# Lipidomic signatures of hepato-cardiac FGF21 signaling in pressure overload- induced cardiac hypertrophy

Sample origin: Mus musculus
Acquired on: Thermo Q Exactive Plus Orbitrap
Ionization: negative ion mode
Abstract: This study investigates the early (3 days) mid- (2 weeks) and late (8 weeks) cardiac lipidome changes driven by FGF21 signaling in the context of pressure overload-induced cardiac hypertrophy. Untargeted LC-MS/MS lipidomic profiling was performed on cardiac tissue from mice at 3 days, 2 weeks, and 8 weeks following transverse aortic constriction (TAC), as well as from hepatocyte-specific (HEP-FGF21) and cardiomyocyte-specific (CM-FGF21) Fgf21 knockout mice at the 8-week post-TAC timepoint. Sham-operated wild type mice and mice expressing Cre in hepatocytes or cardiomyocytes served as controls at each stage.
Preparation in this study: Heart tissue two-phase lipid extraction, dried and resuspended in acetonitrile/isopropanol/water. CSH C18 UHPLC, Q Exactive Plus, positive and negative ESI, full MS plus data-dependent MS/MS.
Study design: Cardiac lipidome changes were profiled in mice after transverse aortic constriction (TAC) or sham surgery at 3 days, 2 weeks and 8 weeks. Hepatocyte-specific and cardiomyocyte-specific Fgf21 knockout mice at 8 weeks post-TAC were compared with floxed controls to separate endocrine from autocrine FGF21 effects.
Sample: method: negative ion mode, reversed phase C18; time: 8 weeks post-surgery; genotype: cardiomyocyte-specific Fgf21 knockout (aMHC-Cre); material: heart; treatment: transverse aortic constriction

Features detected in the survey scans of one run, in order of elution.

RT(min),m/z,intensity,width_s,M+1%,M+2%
0.82,421.2271,1.6e5,3,-,-
0.82,225.1854,1.3e5,3,-,-
0.82,194.0813,8.4e4,9,-,-
0.82,341.8883,6.9e4,6,-,-
0.83,161.8928,4.0e5,20,-,-
0.83,269.2124,1.7e5,5,-,-
0.83,218.8771,1.3e5,3,-,-
0.84,586.3157,3.0e5,5,30,-
0.84,353.2008,1.0e5,4,-,-
0.84,208.0972,8.5e4,3,-,-
0.84,241.8250,7.7e4,17,-,-
0.84,324.8981,7.1e4,8,-,-
0.85,251.2015,2.4e5,5,-,-
0.85,239.1650,1.7e5,3,-,-
0.87,158.8918,3.6e5,14,-,-
0.87,484.3282,3.2e5,5,-,-
0.87,190.8582,1.4e5,11,-,-
0.87,507.2730,1.1e5,5,-,-
0.87,192.8553,7.7e4,13,-,-
0.87,195.8543,6.8e4,16,-,-
0.88,562.3153,1.8e5,5,31,-
0.88,386.2376,1.6e5,4,-,-
0.88,277.2173,7.5e4,4,-,-
0.90,293.1796,2.3e5,4,-,-
0.90,326.1839,9.9e4,5,-,-
0.92,233.1543,3.4e5,6,-,-
0.92,552.3101,3.2e5,4,-,-
0.92,726.3096,1.9e5,3,-,-
0.92,753.1305,1.1e5,5,-,-
0.92,315.2541,7.1e4,6,-,-
0.94,227.2011,1.8e5,4,-,-
0.94,611.1913,1.3e5,6,-,-
0.94,512.2992,1.3e5,6,-,-
0.94,610.1935,9.3e4,7,-,-
0.94,576.2433,6.3e4,5,-,-
0.94,333.0184,6.0e4,18,-,-
0.95,188.8866,4.4e5,5,-,-
0.95,673.2079,6.0e4,4,-,-
0.97,859.5881,2.6e5,9,63,19
0.97,460.3284,1.5e5,5,-,-
0.97,528.3096,9.8e4,5,-,-
0.97,839.6193,6.5e4,9,-,-
0.98,504.3100,3.8e5,7,30,-
0.98,253.2172,2.1e5,5,-,-
0.98,678.3090,1.6e5,6,-,-
0.98,554.3021,9.3e4,6,34,-
0.98,241.1807,7.5e4,4,-,-
0.98,156.8969,7.4e4,30,-,-
0.98,504.2995,6.4e4,7,-,-
0.99,712.2621,1.1e5,6,-,-
0.99,713.2596,1.0e5,6,-,-
0.99,362.2376,9.4e4,3,-,-
0.99,556.3261,8.6e4,4,-,-
0.99,632.3190,6.4e4,4,-,-
0.99,212.9972,6.2e4,33,-,-
1.00,303.2333,8.5e4,3,-,-
1.01,267.1967,8.6e4,4,-,-
1.03,297.2437,4.2e5,4,16,-
1.03,526.2942,3.2e5,4,32,-
1.03,486.3439,1.9e5,4,-,-
1.03,422.3283,1.1e5,4,-,-
1.04,468.3331,2.9e5,4,23,-
1.04,488.3043,2.6e5,4,18,-
1.04,514.3199,2.2e5,6,27,-
1.04,528.2732,9.4e4,3,-,-
1.04,581.3212,8.5e4,7,-,-
1.04,509.2880,7.6e4,3,-,-
1.04,424.3438,6.6e4,4,-,-
1.05,526.3151,2.6e5,5,21,-
1.05,359.8460,8.2e4,16,-,-
1.07,536.2996,2.4e5,5,-,-
1.07,215.8452,6.5e4,35,-,-
1.08,250.1447,6.3e4,4,-,-
1.09,247.8237,9.8e4,12,-,-
1.09,210.8477,9.4e4,4,-,-
1.10,158.8918,3.2e5,10,-,-
1.10,245.8945,2.6e5,17,-,-
1.10,216.8530,2.6e5,7,-,-
1.10,198.9034,2.3e5,9,-,-
1.10,178.8577,1.6e5,8,-,-
1.10,161.9123,1.2e5,9,-,-
1.12,161.8843,3.8e5,6,10,-
1.12,217.8775,2.4e5,21,-,-
1.12,623.1584,1.0e5,3,-,-
1.12,552.3310,7.2e4,6,-,-
1.12,502.2941,6.7e4,3,-,-
1.13,249.1493,1.2e5,4,-,-
1.13,680.3785,1.1e5,4,40,-
1.13,176.8581,7.8e4,8,-,-
1.13,737.1364,7.0e4,6,-,-
1.15,929.5647,2.9e5,2,-,-
1.15,959.6114,2.3e5,6,54,-
1.15,567.2012,1.8e5,4,-,-
1.15,564.2038,1.8e5,4,-,-
1.15,613.2064,1.6e5,4,-,-
1.15,532.2661,9.9e4,4,-,-
1.15,612.2090,9.2e4,5,-,-
1.15,267.2332,6.8e4,3,-,-
1.15,403.0215,6.1e4,7,-,-
1.15,716.1307,6.0e4,3,-,-
1.16,540.3226,3.2e5,4,-,-
1.16,161.8927,3.2e5,4,-,-
1.19,274.1451,1.1e5,5,-,-
1.19,720.4098,8.4e4,4,-,-
1.21,624.3518,3.1e5,5,42,-
1.21,1061.6798,1.6e5,6,-,-
1.21,839.6190,1.5e5,7,45,-
1.21,321.2203,1.4e5,13,-,-
1.21,401.0057,6.5e4,12,-,-
1.23,859.5880,4.3e5,7,59,18
1.23,688.2615,3.5e5,5,-,-
1.23,689.2596,3.2e5,5,35,-
1.23,530.3022,3.2e5,6,-,-
1.23,158.0810,3.1e5,42,-,-
1.23,480.2996,3.0e5,4,-,-
1.23,557.3209,2.7e5,5,-,-
1.23,608.3186,1.5e5,8,-,-
1.23,532.2994,1.2e5,4,-,-
1.23,444.3333,1.0e5,5,-,-
1.23,638.3675,9.2e4,5,-,-
1.23,643.2540,9.2e4,5,-,-
1.23,529.0308,8.0e4,10,-,-
1.23,235.9304,6.8e4,9,-,-
1.23,209.0034,6.7e4,41,-,-
1.23,276.9914,6.3e4,11,-,-
1.23,261.0156,6.1e4,28,-,-
1.25,236.9951,7.4e4,8,-,-
1.25,650.3681,7.1e4,8,-,-
1.25,321.0177,6.8e4,7,-,-
1.25,533.0426,6.0e4,9,-,-
1.26,762.6004,1.2e5,7,29,-
1.26,536.2996,1.1e5,8,-,-
1.26,1062.6827,7.4e4,6,-,-
1.27,184.8886,3.8e5,10,-,-
1.28,470.3488,1.6e5,4,-,-
1.28,506.3252,1.5e5,4,-,-
1.28,299.2594,6.1e4,6,-,-
1.29,161.8927,3.1e5,7,-,-
1.29,295.2280,1.1e5,3,-,-
1.30,161.8844,4.1e5,25,-,-
1.31,562.3155,9.9e4,6,34,-
1.32,390.2690,2.4e5,5,23,-
1.32,584.3575,2.2e5,5,28,-
1.32,178.8576,1.3e5,7,-,-
1.32,209.8490,9.3e4,22,-,-
1.34,190.8583,8.8e4,24,-,-
1.34,210.8478,7.4e4,8,-,-
1.36,200.8504,1.9e5,24,-,-
1.36,592.3627,1.4e5,6,26,-
1.38,524.3360,3.7e5,4,31,-
1.40,259.9009,9.9e4,24,-,-
1.40,520.3047,6.8e4,5,-,-
1.40,230.9879,6.1e4,9,-,-
1.41,243.9057,3.0e5,25,-,-
1.41,198.8635,2.8e5,18,-,-
1.41,240.9111,1.5e5,25,-,-
1.41,227.9065,1.2e5,25,-,-
1.44,248.8256,3.6e5,24,-,-
1.44,161.8928,3.4e5,26,-,-
1.44,202.8563,1.5e5,25,-,-
1.44,182.8555,8.4e4,23,-,-
1.44,301.8663,7.9e4,22,-,-
1.44,494.3259,7.6e4,5,-,-
1.44,459.2943,7.6e4,10,-,-
1.44,245.8158,7.0e4,23,-,-
1.44,192.8554,6.2e4,21,-,-
1.45,330.8575,2.7e5,17,-,-
1.45,341.8844,8.7e4,21,-,-
1.47,177.8589,1.4e5,24,-,-
1.47,337.8560,6.3e4,23,-,-
1.48,242.8233,4.0e5,24,-,-
1.48,195.8543,6.9e4,22,-,-
1.49,206.8500,7.3e4,23,-,-
1.49,176.8583,6.9e4,11,-,-
1.50,466.2941,1.4e5,5,31,-
1.51,197.8513,7.6e4,22,-,-
1.52,210.8479,7.7e4,16,-,-
1.53,184.8887,3.6e5,13,-,-
1.53,333.8566,3.0e5,24,-,-
1.53,180.8584,2.2e5,25,-,-
1.53,176.8583,8.2e4,7,-,-
1.54,304.8660,9.9e4,24,-,-
1.54,204.8781,8.2e4,24,-,-
1.54,201.8790,7.6e4,22,-,-
1.54,241.8251,7.1e4,23,-,-
1.54,376.8360,7.0e4,24,-,-
1.55,245.8242,3.5e5,24,-,-
1.55,334.8556,3.4e5,24,-,-
1.55,217.8776,2.7e5,23,-,-
1.55,338.8580,2.1e5,23,-,-
1.55,332.8559,1.8e5,24,-,-
1.55,219.8747,9.7e4,23,-,-
1.55,708.4100,7.3e4,5,40,-
1.56,216.8531,2.6e5,25,-,-
1.56,335.8566,2.1e5,24,-,-
1.56,247.8237,1.1e5,21,-,-
1.56,401.1431,1.0e5,3,-,-
1.56,417.1381,6.2e4,3,-,-
1.56,173.8812,6.1e4,22,-,-
1.57,258.9008,3.9e5,25,-,-
1.57,171.8842,1.5e5,23,-,-
1.57,184.8629,1.3e5,23,-,-
1.57,274.8960,1.1e5,25,-,-
1.58,245.8945,3.6e5,25,-,-
1.61,198.9034,3.0e5,23,-,-
1.62,158.8919,3.1e5,38,-,-
1.62,205.8769,8.7e4,24,-,-
1.62,302.8652,7.0e4,23,-,-
1.65,161.9124,1.3e5,24,-,-
1.65,212.8486,1.2e5,23,-,-
1.65,620.3574,7.7e4,5,-,-
1.65,247.8921,6.0e4,22,-,-
1.66,393.1384,7.1e4,4,-,-
1.67,652.3837,2.3e5,5,34,-
1.67,377.1429,1.2e5,3,-,-
1.67,684.4104,6.3e4,4,-,-
1.68,839.6192,1.1e5,6,68,-
1.70,716.2932,3.3e5,5,-,-
1.70,717.2911,3.1e5,6,36,17
1.70,508.3307,2.3e5,6,49,-
1.70,558.3334,2.2e5,6,28,36
1.70,636.3498,1.4e5,6,-,-
1.70,762.6007,1.2e5,5,33,-
1.70,671.2851,1.0e5,4,-,-
1.70,640.2927,7.3e4,4,-,-
1.70,561.0372,6.3e4,36,-,-
1.71,859.5881,3.6e5,6,57,23
1.71,158.0810,3.5e5,46,-,-
1.71,585.3522,2.5e5,6,32,-
1.71,283.2643,1.9e5,5,-,-
1.73,212.9972,7.9e4,10,-,-
1.73,243.0773,6.7e4,13,-,-
1.75,594.3781,3.3e5,6,35,-
1.76,564.3311,2.7e5,6,32,-
1.78,258.9007,4.2e5,4,-,-
1.78,1003.6747,6.1e4,3,-,-
1.79,505.1133,1.5e5,4,-,-
1.79,499.1147,9.4e4,3,-,-
1.81,327.2335,4.0e5,4,21,-
1.81,427.1585,3.5e5,4,22,-
1.81,443.1535,2.5e5,4,26,-
1.81,502.1140,1.0e5,4,-,-
1.81,503.1123,9.4e4,3,-,-
1.81,509.1441,6.5e4,4,-,-
1.81,504.1144,6.0e4,3,-,-
1.83,583.2570,7.6e4,4,-,-
1.84,330.8575,2.9e5,45,-,-
1.85,184.8887,3.7e5,37,-,-
1.90,176.8582,6.4e4,7,-,-
1.90,179.8560,6.3e4,18,-,-
1.91,198.8635,3.4e5,24,-,-
1.91,161.8928,3.3e5,21,-,-
1.91,150.8883,2.3e5,6,-,-
1.91,504.1507,2.2e5,4,-,-
1.91,178.8577,1.5e5,21,-,-
1.91,509.1519,1.4e5,4,-,-
1.91,177.9074,1.0e5,8,-,-
1.91,473.2829,8.2e4,5,-,-
1.91,152.8853,8.1e4,6,-,-
1.93,507.1497,3.7e5,4,-,-
1.93,505.1491,2.3e5,4,-,-
1.93,501.1517,2.1e5,4,-,-
1.93,506.1507,1.8e5,4,-,-
1.93,503.1497,1.3e5,4,-,-
1.93,244.9035,1.2e5,7,-,-
1.93,667.5327,1.1e5,3,-,-
1.93,161.8882,8.4e4,7,-,-
1.93,162.8872,8.3e4,7,-,-
1.94,177.8589,1.6e5,176,-,-
1.94,552.3677,6.0e4,6,-,-
1.96,176.8582,8.1e4,6,-,-
1.96,180.8549,6.3e4,186,-,-
1.96,559.0411,6.2e4,17,-,-
1.97,403.1585,1.5e5,4,-,-
1.97,303.2333,8.7e4,5,-,-
1.97,419.1537,8.5e4,4,-,-
1.99,174.9550,1.4e5,205,-,-
2.04,554.3831,1.3e5,6,37,-
2.09,210.8478,8.4e4,27,-,-
2.09,914.5417,8.2e4,17,-,-
2.10,176.8583,6.4e4,7,-,-
2.11,395.1535,3.0e5,4,-,-
2.11,457.1132,1.5e5,5,-,-
2.11,455.1123,1.1e5,4,-,-
2.12,451.1147,1.2e5,4,-,-
2.12,454.1138,1.1e5,5,-,-
2.12,611.0707,8.4e4,5,-,-
2.15,245.0041,7.0e4,33,-,-
2.15,494.3255,6.2e4,4,-,-
2.16,466.3306,8.9e4,4,-,-
2.18,161.8928,3.5e5,8,-,-
2.19,218.8772,1.3e5,51,-,-
2.19,176.8582,7.3e4,4,-,-
2.23,176.8580,6.1e4,4,-,-
2.29,210.8478,8.8e4,11,-,-
2.31,176.8583,7.6e4,8,-,-
2.36,161.8928,3.2e5,12,-,-
2.37,180.9724,1.4e5,31,-,-
2.38,396.2184,1.5e5,5,32,-
2.42,178.8577,1.5e5,33,-,-
2.46,218.8772,1.3e5,5,-,-
2.49,210.8478,7.9e4,9,-,-
2.50,202.8571,1.4e5,3,-,-
2.53,176.8582,6.6e4,13,-,-
2.54,184.8887,3.9e5,52,-,-
2.54,161.8928,3.2e5,9,-,-
2.54,330.8575,2.9e5,11,-,-
2.60,508.3411,6.1e4,5,-,-
2.63,441.2036,3.2e5,5,27,-
2.63,349.8170,8.2e4,96,-,-
2.67,374.1726,3.6e5,4,-,-
2.67,436.1320,1.1e5,4,-,-
2.67,433.1327,7.4e4,4,-,-
2.69,359.8461,1.3e5,14,-,-
2.69,430.1336,1.0e5,4,-,-
2.69,434.1313,8.2e4,5,-,-
2.69,358.8483,7.9e4,14,-,-
2.69,563.0709,7.9e4,3,-,-
2.69,431.1124,7.9e4,3,-,-
2.69,324.8946,7.4e4,18,-,-
2.69,587.0713,7.3e4,3,-,-
2.69,435.1333,6.5e4,4,-,-
2.70,371.1536,3.3e5,5,16,-
2.70,433.1134,1.3e5,4,-,-
2.70,430.1138,7.7e4,4,-,-
2.70,427.1146,7.5e4,4,-,-
2.70,228.8533,6.7e4,67,-,-
2.70,429.1131,6.0e4,3,-,-
2.72,319.0024,6.2e4,38,-,-
2.72,244.9168,6.0e4,20,-,-
2.73,158.0810,3.0e5,57,-,-
2.73,176.8583,7.1e4,15,-,-
2.77,161.8928,3.1e5,21,-,-
2.77,218.8772,1.4e5,20,-,-
2.77,196.8781,7.4e4,8,-,-
2.77,210.8477,7.2e4,5,-,-
2.80,240.9112,4.1e5,7,-,-
2.80,489.2165,4.0e5,5,-,-
2.80,274.8960,3.9e5,7,-,-
2.80,152.8853,3.8e5,5,-,-
2.80,171.8842,3.6e5,102,-,-
2.80,161.9124,3.5e5,6,-,-
2.80,183.9162,3.2e5,20,-,-
2.80,397.1691,3.1e5,5,-,-
2.80,326.1881,3.0e5,15,-,-
2.80,177.9074,2.9e5,5,-,-
2.80,265.1481,2.9e5,13,-,-
2.80,184.8629,2.9e5,6,-,-
2.80,202.8563,2.8e5,14,-,-
2.80,723.5957,2.8e5,5,-,-
2.80,341.8847,2.5e5,14,-,-
2.80,259.9009,2.4e5,6,-,-
2.80,557.1519,2.2e5,5,-,-
2.80,197.8557,2.1e5,10,-,-
2.80,164.8879,2.1e5,8,-,-
2.80,197.8513,2.0e5,7,-,-
2.80,219.8747,2.0e5,15,-,-
2.80,227.9065,2.0e5,117,-,-
2.80,859.5878,1.9e5,6,52,-
2.80,156.9798,1.7e5,8,-,-
2.80,311.1638,1.6e5,15,-,-
2.80,325.1809,1.6e5,33,-,-
2.80,746.6142,1.6e5,7,-,-
2.80,195.8543,1.6e5,7,-,-
2.80,226.9086,1.4e5,14,-,-
2.80,190.8583,1.4e5,100,-,-
2.80,170.8321,1.4e5,5,-,-
2.80,151.8884,1.3e5,5,-,-
2.80,279.1637,1.3e5,5,-,-
2.80,342.8556,1.3e5,14,-,-
2.80,341.8577,1.2e5,15,-,-
2.80,162.8872,1.2e5,8,-,-
2.80,182.9183,1.2e5,10,-,-
2.80,217.8533,1.2e5,13,-,-
2.80,298.1565,1.2e5,89,-,-
2.80,762.6008,1.1e5,5,-,-
2.80,256.9063,1.1e5,8,-,-
2.80,168.8351,1.0e5,6,-,-
2.80,293.1796,8.5e4,7,-,-
2.80,327.1807,8.5e4,10,-,-
2.80,166.8900,8.3e4,7,-,-
2.80,309.1747,8.1e4,11,-,-
2.80,160.8877,8.0e4,9,-,-
2.80,163.8885,7.9e4,8,-,-
2.80,214.8587,7.7e4,10,-,-
2.80,156.8969,7.4e4,17,-,-
2.80,297.1466,7.2e4,15,-,-
2.80,172.8290,6.7e4,7,-,-
2.80,275.8959,6.5e4,8,-,-
2.80,314.8659,6.2e4,16,-,-
2.80,232.9295,6.0e4,11,-,-
2.83,185.8630,7.9e4,4,-,-
2.85,176.8583,6.4e4,7,-,-
2.94,176.8583,7.0e4,6,-,-
2.97,942.5727,6.2e4,15,57,-
2.98,736.5202,6.3e4,4,-,-
3.00,218.8773,1.3e5,12,-,-
3.00,376.8361,9.8e4,93,-,-
3.00,210.8478,7.4e4,4,-,-
3.01,339.7882,6.4e4,31,-,-
